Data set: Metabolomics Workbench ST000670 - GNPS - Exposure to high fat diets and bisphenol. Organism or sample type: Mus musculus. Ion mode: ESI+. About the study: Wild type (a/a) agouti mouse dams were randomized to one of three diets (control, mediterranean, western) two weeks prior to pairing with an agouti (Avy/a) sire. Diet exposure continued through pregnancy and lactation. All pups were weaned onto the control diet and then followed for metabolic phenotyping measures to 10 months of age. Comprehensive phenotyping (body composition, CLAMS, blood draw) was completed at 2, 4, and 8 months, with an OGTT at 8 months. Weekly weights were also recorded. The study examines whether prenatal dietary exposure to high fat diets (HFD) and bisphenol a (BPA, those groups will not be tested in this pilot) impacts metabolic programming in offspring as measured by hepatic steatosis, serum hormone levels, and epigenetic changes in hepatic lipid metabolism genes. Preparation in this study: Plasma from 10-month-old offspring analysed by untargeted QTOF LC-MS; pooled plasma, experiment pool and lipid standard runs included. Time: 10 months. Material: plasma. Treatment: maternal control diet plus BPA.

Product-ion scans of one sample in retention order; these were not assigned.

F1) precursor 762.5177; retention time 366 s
strong (>30%): 756.5498 184.0723
weak (<5%): 621.4835 719.4625 703.4588 697.4675 599.5032 573.4804 124.9983 164.0066

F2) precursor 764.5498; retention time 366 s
strong (>30%): 623.5001 762.5057 756.5500
medium (5-30%): 184.0718 621.4847 706.5397 337.2726 703.4604 719.4573
weak (<5%): 579.5313 599.5026 697.4592 579.4896 573.4791

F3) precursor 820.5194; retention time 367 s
strong (>30%): 806.5655 184.0726 820.5278
weak (<5%): 761.4487 124.9991 496.3357 623.4963 733.5546 812.5768 550.3234 478.3217 184.9593 568.3305

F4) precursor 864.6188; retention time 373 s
strong (>30%): 806.5659
medium (5-30%): 864.6169 184.0720
weak (<5%): 681.4686 698.4966

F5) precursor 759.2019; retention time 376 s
strong (>30%): 184.0726
medium (5-30%): 185.0746 757.1412 124.9999 184.9595
weak (<5%): 86.0974 756.1318 184.8640 496.3387 184.8505 497.3419 576.5042 502.3273 166.0623

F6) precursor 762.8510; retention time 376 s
strong (>30%): 184.0728 759.5717
medium (5-30%): 185.0757 186.0769
weak (<5%): 124.9996 758.5669 187.0789 760.1319 496.3376 497.3431

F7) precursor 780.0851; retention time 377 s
strong (>30%): 623.5017 764.5225 759.5687 579.5331 184.0727 758.5667
medium (5-30%): 760.5770 762.5792 721.4768 597.4843
weak (<5%): 185.0755 575.4979 761.5873 763.5766

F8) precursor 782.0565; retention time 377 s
strong (>30%): 184.0726
medium (5-30%): 780.0634 124.9996 184.9596 496.3382
weak (<5%): 185.0655 185.1660 184.8501 86.0974 184.8638 526.3270 780.5491 478.3263 599.4999

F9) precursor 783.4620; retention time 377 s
strong (>30%): 184.0725
medium (5-30%): 185.0750 781.0607 124.9997
weak (<5%): 184.9600 86.0971 497.3416 496.3375 184.8501 184.8643

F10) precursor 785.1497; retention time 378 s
strong (>30%): 184.0729
medium (5-30%): 185.0756 783.5700 186.0768
weak (<5%): 124.9991 783.0569

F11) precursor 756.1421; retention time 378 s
strong (>30%): 184.0727
weak (<5%): 124.9999

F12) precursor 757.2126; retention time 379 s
strong (>30%): 184.0717
weak (<5%): 575.4998 185.0751 754.1534 124.9998

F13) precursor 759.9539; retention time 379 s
strong (>30%): 184.0721 185.0744
medium (5-30%): 757.1384 124.9993 184.9591 186.0768
weak (<5%): 86.0971 184.8630 497.3398 184.8496 496.3341 576.5031 187.0416 758.1387

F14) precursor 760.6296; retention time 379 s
strong (>30%): 184.0720 185.0749
medium (5-30%): 186.0767 758.1379
weak (<5%): 124.9990 86.0970 184.9592 497.3400

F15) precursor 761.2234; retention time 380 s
strong (>30%): 184.0727 185.0756
medium (5-30%): 186.0768
weak (<5%): 759.1339 124.9989 187.0795

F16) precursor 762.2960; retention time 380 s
strong (>30%): 184.0723 185.0752 186.0764
medium (5-30%): 760.5698 187.0799
weak (<5%): 760.1368 124.9985

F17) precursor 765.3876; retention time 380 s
strong (>30%): 624.5027 762.5767 580.5336 579.5314
medium (5-30%): 761.5756 623.5012 184.0715
weak (<5%): 748.5464 185.0760 186.0760 763.0744 622.5045 253.2510

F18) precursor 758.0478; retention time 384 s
strong (>30%): 184.0722
medium (5-30%): 756.1383 184.9591 124.9993 185.0647 496.3370 185.1662
weak (<5%): 184.8622 86.0973 184.8500 502.3263 575.5001 478.3268 599.4996

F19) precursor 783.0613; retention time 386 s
strong (>30%): 184.0726
medium (5-30%): 575.5007 185.0752
weak (<5%): 124.9993 781.0601 716.5192 781.5514 758.5652 780.5474 759.5710 86.0968 780.0615

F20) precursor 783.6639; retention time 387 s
strong (>30%): 184.0729
medium (5-30%): 185.0754
weak (<5%): 781.0601 124.9993

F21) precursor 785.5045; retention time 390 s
strong (>30%): 184.0725
medium (5-30%): 185.0749 783.0718 124.9995 184.9599
weak (<5%): 782.5679 86.0972 184.8499 184.8643 523.3568 602.5190 522.3519

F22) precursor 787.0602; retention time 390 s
strong (>30%): 184.0730
medium (5-30%): 185.0757 186.0770
weak (<5%): 124.9988 784.0687 785.0731 86.0969

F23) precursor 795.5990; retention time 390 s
strong (>30%): 579.5331
medium (5-30%): 786.5884 784.5828 184.0725 787.5898 778.5537 785.5831
weak (<5%): 185.0751 747.4889 623.4974 186.0768 606.5541

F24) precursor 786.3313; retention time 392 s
strong (>30%): 184.0728 185.0756
medium (5-30%): 186.0770 784.0657
weak (<5%): 124.9991

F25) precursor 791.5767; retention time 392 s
strong (>30%): 791.5753 184.0724
medium (5-30%): 786.5862 758.5692 650.5198 185.0753
weak (<5%): 784.5846 782.5663 785.5891 186.0766 124.9995 649.5181 551.3290

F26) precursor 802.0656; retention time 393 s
strong (>30%): 791.5740
medium (5-30%): 184.0721 784.5831 785.5833 758.5662 792.5850 650.5193 796.5683
weak (<5%): 797.5836 795.5612 794.5621 782.5627 773.5853 219.1719

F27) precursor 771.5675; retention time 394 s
strong (>30%): 601.5158
medium (5-30%): 742.5337 771.5695 184.0721
weak (<5%): 602.5186 337.2733 306.2793

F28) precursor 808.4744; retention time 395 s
strong (>30%): 184.0725
medium (5-30%): 805.9930 124.9996 184.9596
weak (<5%): 185.0662 496.3385 185.1667 796.5806 184.8637 184.8498 86.0974 552.3422 625.5156 478.3280

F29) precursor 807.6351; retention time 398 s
strong (>30%): 807.6273 184.0727
medium (5-30%): 792.5870
weak (<5%): 748.4937 624.5007 784.5822 734.5668 185.0757 789.6236 651.5328 124.9986

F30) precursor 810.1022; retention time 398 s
strong (>30%): 184.0729
medium (5-30%): 185.0754
weak (<5%): 807.9928 124.9991 808.5809 807.5623 807.6279 186.0769
